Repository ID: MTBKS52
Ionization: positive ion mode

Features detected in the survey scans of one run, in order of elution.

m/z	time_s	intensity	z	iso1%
186.988	964	2.4e1	-	-
573.530	964	1.6e1	-	-
602.569	965	3.9e1	-	-
224.000	965	2.7e1	-	-
498.512	965	2.4e1	-	-
215.135	965	1.7e1	-	-
523.503	965	1.7e1	-	-
726.694	965	1.2e1	-	-
115.966	965	1.0e1	-	-
574.543	965	3.3e1	-	-
510.508	965	3.3e1	-	-
678.688	965	3.1e1	-	-
141.004	965	2.6e1	-	-
663.669	965	2.5e1	-	-
508.484	965	2.3e1	-	-
589.568	965	2.3e1	-	-
103.964	965	2.1e1	-	-
561.514	965	2.1e1	-	-
661.646	965	1.9e1	-	-
166.004	965	1.0e1	-	-
650.668	966	4.2e1	-	-
593.602	966	3.4e1	-	-
565.560	966	2.9e1	-	-
669.619	966	1.5e1	-	-
519.463	966	9.1e0	-	-
536.521	966	4.5e1	-	-
577.560	966	3.8e1	-	-
649.652	966	3.0e1	-	-
611.630	966	2.4e1	-	-
570.476	966	2.1e1	-	-
142.996	966	1.5e1	-	-
217.116	966	1.4e1	-	-
707.478	966	1.4e1	-	-
710.692	966	1.1e1	-	-
595.610	967	3.4e1	-	-
145.958	967	2.6e1	-	-
273.172	967	2.4e1	-	-
718.717	967	1.8e1	-	-
626.578	967	1.8e1	-	-
113.019	967	1.7e1	-	-
165.996	967	1.0e1	-	-
124.095	967	8.1e0	-	-
540.557	967	4.4e1	-	-
644.622	967	3.9e1	-	-
111.523	967	3.6e1	-	-
553.561	967	3.6e1	-	-
581.599	967	3.5e1	-	-
523.495	967	3.1e1	-	-
535.506	967	2.3e1	-	-
702.686	967	2.3e1	-	-
101.510	967	1.3e1	-	-
632.616	968	4.3e1	-	-
182.969	968	4.3e1	-	-
616.589	968	3.5e1	-	-
665.689	968	1.6e1	-	-
927.232	968	1.6e1	-	-
762.751	968	7.1e0	-	-
639.189	968	6.1e0	-	-
660.648	968	3.9e1	-	-
512.527	968	3.1e1	-	-
617.592	968	2.6e1	-	-
647.632	968	2.2e1	-	-
699.691	968	1.6e1	-	-
637.661	969	2.2e1	-	-
730.754	969	1.3e1	-	-
393.317	969	1.0e1	-	-
636.648	969	4.4e1	-	-
588.557	969	3.7e1	-	-
480.458	969	1.8e1	-	-
708.726	969	1.6e1	-	-
484.500	969	1.5e1	-	-
713.673	969	9.9e0	-	-
143.964	970	3.6e1	-	-
593.573	970	3.4e1	-	-
688.683	970	3.0e1	-	-
484.484	970	2.0e1	-	-
229.149	970	1.2e1	-	-
634.630	970	4.4e1	-	-
602.579	970	3.8e1	-	-
631.605	970	2.5e1	-	-
569.600	970	2.3e1	-	-
615.555	970	1.9e1	-	-
673.647	970	1.7e1	-	-
530.463	970	1.2e1	-	-
550.545	971	4.6e1	-	-
597.618	971	2.5e1	-	-
520.496	971	2.0e1	-	-
535.518	971	1.8e1	-	-
629.596	971	1.8e1	-	-
171.159	971	1.5e1	-	-
114.019	971	1.1e1	-	-
581.594	971	3.2e1	-	-
642.612	971	2.6e1	-	-
520.487	971	2.6e1	-	-
735.758	971	7.1e0	-	-
579.561	972	3.6e1	-	-
605.588	972	3.5e1	-	-
574.538	972	3.1e1	-	-
621.611	972	3.0e1	-	-
927.254	972	1.8e1	-	-
423.392	972	7.1e0	-	-
576.558	972	4.4e1	-	-
610.630	972	3.9e1	-	-
591.575	972	3.5e1	-	-
628.575	972	2.4e1	-	-
556.584	972	2.3e1	-	-
236.172	972	7.4e0	-	-
186.985	973	2.5e1	-	-
273.176	973	2.2e1	-	-
532.494	973	2.4e1	-	-
672.648	973	2.2e1	-	-
557.487	973	1.9e1	-	-
391.299	973	1.5e1	-	-
565.550	974	2.8e1	-	-
546.514	974	2.2e1	-	-
676.680	974	3.8e1	-	-
510.510	974	3.3e1	-	-
617.584	974	2.3e1	-	-
659.634	974	2.1e1	-	-
535.510	974	2.0e1	-	-
506.466	974	1.8e1	-	-
691.696	974	1.6e1	-	-
101.969	974	6.4e0	-	-
650.658	975	4.4e1	-	-
637.633	975	1.9e1	-	-
631.579	975	1.5e1	-	-
585.519	975	1.4e1	-	-
101.509	975	7.1e0	-	-
243.892	975	2.8e1	-	-
721.588	975	1.4e1	-	-
110.020	975	1.4e1	-	-
102.083	975	1.3e1	-	-
284.916	975	1.3e1	-	-
409.360	975	7.1e0	-	-
652.670	976	4.3e1	-	-
679.671	976	2.0e1	-	-
113.020	976	1.5e1	-	-
618.589	976	4.2e1	-	-
522.511	976	3.0e1	-	-
624.644	976	2.8e1	-	-
563.541	976	2.6e1	-	-
587.538	976	2.0e1	-	-
927.249	976	1.6e1	-	-
728.721	976	1.3e1	-	-
500.525	976	1.2e1	-	-
695.678	976	1.0e1	-	-
662.672	977	3.2e1	-	-
512.527	977	2.7e1	-	-
217.115	977	1.6e1	-	-
538.542	977	4.6e1	-	-
540.563	977	4.0e1	-	-
182.198	977	2.4e1	-	-
525.532	977	2.0e1	-	-
667.708	977	1.1e1	-	-
149.937	977	8.1e0	-	-
645.616	978	2.0e1	-	-
720.717	978	1.9e1	-	-
542.571	978	1.7e1	-	-
625.647	978	1.5e1	-	-
715.704	978	9.1e0	-	-
536.522	978	4.3e1	-	-
588.562	978	3.3e1	-	-
644.626	978	3.0e1	-	-
136.030	978	1.8e1	-	-
100.015	978	1.6e1	-	-
478.437	978	1.3e1	-	-
622.623	979	4.4e1	-	-
618.597	979	4.3e1	-	-
588.547	979	4.1e1	-	-
624.656	979	3.8e1	-	-
638.654	979	3.5e1	-	-
609.620	979	3.1e1	-	-
642.599	979	2.9e1	-	-
537.540	979	2.8e1	-	-
611.204	979	1.6e1	-	-
583.479	979	1.3e1	-	-
626.565	979	1.2e1	-	-
526.549	979	2.5e1	-	-
573.508	979	2.3e1	-	-
141.003	979	2.2e1	-	-
482.470	980	3.2e1	-	-
633.629	980	2.7e1	-	-
694.712	980	2.1e1	-	-
484.500	980	2.1e1	-	-
413.273	980	1.8e1	-	-
492.463	980	1.4e1	-	-
229.145	980	1.2e1	-	-
770.771	980	5.1e0	-	-
550.540	980	4.5e1	-	-
406.335	980	2.9e1	-	-
103.960	980	2.4e1	-	-
715.206	980	2.0e1	-	-
105.959	980	1.5e1	-	-
626.680	980	1.4e1	-	-
593.594	981	3.4e1	-	-
664.683	981	3.3e1	-	-
658.627	981	2.9e1	-	-
688.673	981	2.7e1	-	-
535.497	981	1.8e1	-	-
652.704	981	1.5e1	-	-
518.493	981	1.2e1	-	-
709.718	981	8.1e0	-	-
591.568	981	3.6e1	-	-
546.507	981	2.1e1	-	-
639.675	981	1.9e1	-	-
632.626	982	4.0e1	-	-
540.552	982	3.4e1	-	-
522.498	982	3.1e1	-	-
259.159	982	1.1e1	-	-
616.584	982	3.6e1	-	-
182.977	982	3.6e1	-	-
273.172	982	2.5e1	-	-
716.703	982	1.9e1	-	-
236.166	982	1.0e1	-	-
102.134	983	3.8e1	-	-
605.581	983	3.6e1	-	-
539.546	983	2.1e1	-	-
217.113	983	1.7e1	-	-
170.103	983	1.6e1	-	-
579.572	983	3.7e1	-	-
633.615	983	2.4e1	-	-
523.498	983	2.0e1	-	-
500.516	983	1.8e1	-	-
520.515	983	1.7e1	-	-
638.225	983	1.4e1	-	-
250.181	983	9.1e0	-	-
562.544	984	3.8e1	-	-
617.578	984	2.7e1	-	-
549.526	984	2.4e1	-	-
112.522	984	1.5e1	-	-
110.020	984	8.1e0	-	-
143.965	984	3.4e1	-	-
635.649	984	3.2e1	-	-
567.579	984	2.8e1	-	-
551.536	984	2.3e1	-	-
570.473	984	2.2e1	-	-
625.542	984	1.3e1	-	-
149.943	984	1.1e1	-	-
620.611	985	4.5e1	-	-
581.595	985	3.3e1	-	-
603.563	985	2.9e1	-	-
560.523	985	2.5e1	-	-
647.635	985	2.4e1	-	-
555.581	985	1.7e1	-	-
645.627	985	1.6e1	-	-
793.585	985	1.3e1	-	-
602.566	985	3.8e1	-	-
660.656	985	3.6e1	-	-
103.962	985	2.6e1	-	-
512.518	985	2.4e1	-	-
927.267	985	1.7e1	-	-
481.472	985	7.1e0	-	-
616.170	985	6.1e0	-	-
610.643	986	4.2e1	-	-
548.521	986	2.9e1	-	-
534.505	986	2.7e1	-	-
624.201	986	2.1e1	-	-
638.219	986	2.1e1	-	-
654.605	986	1.9e1	-	-
928.244	986	9.1e0	-	-
582.608	986	4.1e1	-	-
184.993	986	2.9e1	-	-
613.201	986	2.4e1	-	-
525.511	986	2.3e1	-	-
718.683	986	2.2e1	-	-
509.491	986	1.6e1	-	-
612.190	987	4.2e1	-	-
146.989	987	3.9e1	-	-
273.174	987	3.3e1	-	-
607.600	987	3.2e1	-	-
595.591	987	3.0e1	-	-
630.588	987	2.8e1	-	-
498.515	987	2.6e1	-	-
639.209	987	2.3e1	-	-
111.525	987	1.5e1	-	-
681.731	987	1.4e1	-	-
632.612	987	4.4e1	-	-
648.635	987	4.3e1	-	-
572.508	987	2.0e1	-	-
136.026	987	1.4e1	-	-
715.192	987	1.2e1	-	-
543.458	987	8.1e0	-	-
743.689	987	5.1e0	-	-
576.553	988	3.9e1	-	-
565.560	988	2.8e1	-	-
628.579	988	2.7e1	-	-
139.991	988	2.6e1	-	-
600.573	988	2.4e1	-	-
597.617	988	2.0e1	-	-
507.486	988	1.9e1	-	-
508.507	988	1.8e1	-	-
497.492	988	1.3e1	-	-
662.669	989	3.2e1	-	-
577.558	989	2.5e1	-	-
537.527	989	2.2e1	-	-
145.958	989	1.1e1	-	-
557.492	989	1.1e1	-	-
604.584	989	4.4e1	-	-
146.985	989	4.2e1	-	-
614.553	989	3.1e1	-	-
654.628	989	2.3e1	-	-
215.134	989	1.9e1	-	-
734.727	989	1.0e1	-	-
462.407	989	6.1e0	-	-
624.648	990	3.0e1	-	-
686.662	990	2.0e1	-	-
453.789	990	1.1e1	-	-
569.462	990	6.1e0	-	-
538.533	990	4.0e1	-	-
510.499	990	2.3e1	-	-
575.544	990	2.0e1	-	-
217.116	990	1.9e1	-	-
523.510	990	1.6e1	-	-
518.481	990	1.0e1	-	-
359.256	990	9.1e0	-	-
520.500	991	2.1e1	-	-
587.535	991	2.0e1	-	-
170.100	991	1.4e1	-	-
650.656	991	3.4e1	-	-
688.672	991	2.2e1	-	-
651.650	991	1.9e1	-	-
339.357	991	1.8e1	-	-
927.258	991	1.2e1	-	-
720.625	991	8.4e0	-	-
102.130	992	4.1e1	-	-
548.521	992	3.5e1	-	-
579.557	992	2.7e1	-	-
672.637	992	2.6e1	-	-
139.996	992	2.5e1	-	-
631.603	992	2.4e1	-	-
661.658	992	1.9e1	-	-
558.511	992	1.8e1	-	-
443.342	992	1.5e1	-	-
185.113	992	7.3e0	-	-
618.604	992	4.5e1	1	61
664.683	992	3.7e1	-	-
616.580	992	3.5e1	1	57
605.582	992	3.5e1	-	-
675.657	992	2.2e1	-	-
583.606	992	2.1e1	-	-
141.002	992	1.5e1	-	-
500.531	992	1.5e1	-	-
265.970	992	1.3e1	-	-
149.941	992	1.0e1	-	-
478.423	992	7.1e0	-	-
662.653	993	3.8e1	-	-
567.577	993	3.0e1	-	-
676.695	993	2.5e1	-	-
186.988	993	1.6e1	-	-
554.562	993	4.1e1	-	-
524.530	993	3.8e1	-	-
504.468	993	1.1e1	-	-
113.024	993	5.5e0	-	-
638.664	994	2.8e1	-	-
703.582	994	1.4e1	-	-
552.553	994	4.6e1	-	-
533.489	994	2.3e1	-	-
613.534	994	1.8e1	-	-
568.450	994	8.1e0	-	-
538.545	995	3.6e1	-	-
621.626	995	2.7e1	-	-
129.992	995	1.4e1	-	-
622.640	995	4.5e1	-	-
634.628	995	4.1e1	-	-
579.571	995	3.0e1	-	-
574.537	995	2.8e1	-	-
661.628	995	2.1e1	-	-
549.516	995	2.0e1	-	-
586.537	995	1.9e1	-	-
646.627	996	3.7e1	-	-
540.553	996	3.2e1	-	-
577.564	996	2.1e1	-	-
629.588	996	1.4e1	-	-
470.478	996	1.0e1	-	-
102.130	996	4.1e1	-	-
648.644	996	3.5e1	-	-
603.566	996	2.9e1	-	-
621.614	996	2.8e1	-	-
643.601	996	2.2e1	-	-
514.537	996	1.1e1	-	-
715.719	996	8.1e0	-	-
563.542	997	3.2e1	-	-
692.686	997	2.3e1	-	-
657.600	997	1.5e1	-	-
601.540	998	2.1e1	-	-
634.637	998	4.4e1	-	-
565.554	998	2.7e1	-	-
537.522	998	2.2e1	-	-
683.605	998	6.1e0	-	-
568.591	999	4.2e1	-	-
646.639	999	3.7e1	-	-
647.631	999	2.3e1	-	-
642.612	999	1.6e1	-	-
339.361	999	1.4e1	-	-
532.208	999	1.0e1	-	-
602.572	999	2.7e1	-	-
429.247	999	2.2e1	-	-
592.575	1000	4.2e1	-	-
140.996	1000	1.6e1	-	-
611.190	1000	9.1e0	-	-
